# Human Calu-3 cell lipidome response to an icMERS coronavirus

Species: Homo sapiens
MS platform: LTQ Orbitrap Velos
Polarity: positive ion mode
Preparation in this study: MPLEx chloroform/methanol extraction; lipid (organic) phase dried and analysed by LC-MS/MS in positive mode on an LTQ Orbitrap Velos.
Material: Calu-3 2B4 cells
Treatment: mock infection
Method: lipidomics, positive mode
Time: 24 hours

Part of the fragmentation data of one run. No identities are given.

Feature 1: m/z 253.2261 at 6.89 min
122.9856=7; 149.0802=7; 192.9772=14; 195.0835=9; 207.2377=9; 211.0243=12; 217.1014=24; 225.1720=21; 235.1131=100; 236.1634=7

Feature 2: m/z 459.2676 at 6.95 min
339.2463=13; 360.3447=22; 373.3089=29; 374.4569=15; 376.9529=15; 401.0044=14; 403.3542=100; 440.4137=25; 441.2435=76; 442.1765=34

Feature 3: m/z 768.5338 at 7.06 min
376.2889=20; 393.4036=37; 465.3483=26; 485.2914=27; 627.8070=20; 670.6757=100; 681.6938=19; 683.5381=34; 708.3125=19; 751.2413=29

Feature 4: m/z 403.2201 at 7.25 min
128.9863=6; 201.0880=60; 202.0909=50; 203.0767=51; 312.1713=8; 313.1711=25; 329.2029=16; 330.2042=35; 331.1840=100; 385.2568=29

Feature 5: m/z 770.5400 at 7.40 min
465.1180=46; 519.3021=29; 527.7203=30; 673.7456=24; 685.3801=43; 712.3839=26; 744.0202=32; 752.5133=63; 753.3977=100; 757.5332=34

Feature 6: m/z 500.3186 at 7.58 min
125.0363=16; 376.3989=20; 401.3279=36; 440.3997=20; 442.2764=15; 465.2991=13; 482.2295=54; 483.3351=100; 491.7678=21; 500.3253=33

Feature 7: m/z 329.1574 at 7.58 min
98.9836=100; 174.9916=13; 176.9889=6; 226.8846=7; 255.1193=6

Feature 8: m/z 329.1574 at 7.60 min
122.9816=7; 174.9763=16; 201.0237=76; 250.9362=55; 252.9621=100; 255.1594=13; 269.0861=9; 297.2305=7; 311.1087=65; 312.2038=8

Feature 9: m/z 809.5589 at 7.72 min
207.9612=16; 432.3892=20; 433.2794=21; 434.2731=100; 603.6485=25; 691.9699=12; 723.7984=24; 765.9655=19; 791.2358=23; 792.1846=20

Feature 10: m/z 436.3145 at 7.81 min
128.9539=20; 144.8616=13; 193.2452=14; 223.7919=13; 377.2615=100; 378.2674=25; 436.3122=75

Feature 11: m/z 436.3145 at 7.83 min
209.1089=10; 324.9864=7; 351.1464=6; 376.1945=23; 377.2791=77; 378.3844=28; 390.3167=6; 401.3578=7; 418.3768=28; 419.2432=100

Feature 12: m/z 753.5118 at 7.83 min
376.2582=59; 377.2613=100; 378.2644=57
